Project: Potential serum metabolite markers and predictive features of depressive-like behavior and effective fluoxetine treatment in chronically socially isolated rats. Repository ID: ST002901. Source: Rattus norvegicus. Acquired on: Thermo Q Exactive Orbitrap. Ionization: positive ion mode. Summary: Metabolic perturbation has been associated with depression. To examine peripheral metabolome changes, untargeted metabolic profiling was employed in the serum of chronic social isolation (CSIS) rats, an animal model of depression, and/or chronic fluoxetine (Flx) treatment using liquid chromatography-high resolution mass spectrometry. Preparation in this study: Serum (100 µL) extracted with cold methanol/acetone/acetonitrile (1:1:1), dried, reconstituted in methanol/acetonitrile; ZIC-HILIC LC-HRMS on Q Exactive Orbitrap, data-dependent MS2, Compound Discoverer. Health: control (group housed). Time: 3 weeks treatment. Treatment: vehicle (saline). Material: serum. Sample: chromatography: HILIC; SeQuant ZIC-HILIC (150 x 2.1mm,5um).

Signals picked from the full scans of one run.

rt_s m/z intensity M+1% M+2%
357 118.0649 1.7e5 - -
357 330.2993 9.8e4 - -
357 171.0913 9.6e4 - -
357 235.0892 9.1e4 - -
357 496.2721 7.3e4 - -
357 135.0914 6.8e4 - -
357 209.1282 6.4e4 - -
357 165.0467 6.2e4 - -
357 130.0650 5.7e4 - -
357 536.2642 4.1e4 - -
361 370.2943 1.6e6 23 -
361 219.0972 1.5e6 10 -
361 190.0496 1.1e6 9 -
361 271.0917 8.6e5 - -
361 118.1224 8.1e5 9 -
361 492.1855 3.1e5 - -
361 185.0706 1.1e5 - -
361 154.1224 9.9e4 - -
361 146.1173 6.4e4 - -
361 202.0706 6.1e4 - -
361 392.2782 3.4e4 - -
361 220.0634 3.3e4 - -
361 181.1332 3.2e4 - -
361 239.0961 2.8e4 - -
361 208.1328 2.3e4 - -
364 219.1740 1.0e6 16 -
364 60.0446 8.0e5 - -
364 368.2787 7.7e5 22 -
364 130.0497 3.3e5 - -
364 110.0199 2.4e5 - -
364 184.0602 1.6e5 - -
364 148.1119 8.0e4 - -
364 222.1487 3.7e4 - -
364 238.0743 3.2e4 - -
364 148.0393 2.3e4 - -
367 301.1712 1.2e6 6 -
367 276.1436 7.0e5 13 -
367 302.2682 5.9e5 - -
367 174.1122 5.1e5 8 -
367 316.1360 4.5e5 13 -
367 128.1068 3.3e5 - -
367 303.0703 2.7e5 13 -
367 358.2944 2.1e5 - -
367 258.1329 1.5e5 - -
367 230.1384 1.2e5 - -
367 325.0520 1.1e5 - -
367 356.2786 1.0e5 - -
367 156.0653 9.1e4 - -
367 73.5373 6.4e4 - -
367 283.1607 5.4e4 - -
367 248.1486 5.2e4 - -
367 300.1678 4.8e4 - -
367 197.1283 4.0e4 - -
367 384.0498 3.8e4 - -
367 75.0997 3.6e4 - -
367 107.0603 3.3e4 - -
367 167.0894 2.7e4 - -
371 288.2526 2.2e5 - -
371 370.3670 1.8e5 23 -
371 141.0695 1.8e5 - -
371 366.3358 1.6e5 - -
371 202.1435 1.5e5 - -
371 127.0388 1.5e5 - -
371 83.0520 1.2e5 - -
371 458.1678 9.9e4 - -
371 390.3357 9.5e4 - -
371 343.3390 7.5e4 - -
371 274.1101 6.3e4 - -
371 323.1527 5.6e4 - -
371 228.1590 5.2e4 - -
371 158.0962 4.4e4 - -
371 366.2629 4.1e4 - -
371 143.1178 3.9e4 - -
371 167.1177 3.8e4 - -
371 328.2476 3.5e4 - -
371 97.0395 2.9e4 - -
371 177.0656 2.9e4 - -
371 130.1225 2.1e4 - -
374 221.0360 1.4e6 12 30
374 104.1068 9.1e5 - -
374 342.2631 5.7e5 20 -
374 113.1071 4.1e5 - -
374 150.0912 4.0e5 - -
374 202.1798 3.8e5 - -
374 174.1486 1.7e5 - -
374 186.0672 1.4e5 - -
374 168.1017 1.2e5 - -
374 234.0676 1.2e5 - -
374 168.0567 7.8e4 - -
374 176.0374 6.3e4 - -
374 185.0594 5.3e4 - -
374 742.5342 4.0e4 - -
374 230.2112 3.3e4 - -
374 356.3515 2.8e4 - -
377 176.1279 4.3e5 - -
377 116.1068 3.6e5 - -
377 156.1381 3.6e5 - -
377 467.3006 1.3e5 57 -
377 330.2629 7.1e4 - -
377 302.3045 5.8e4 - -
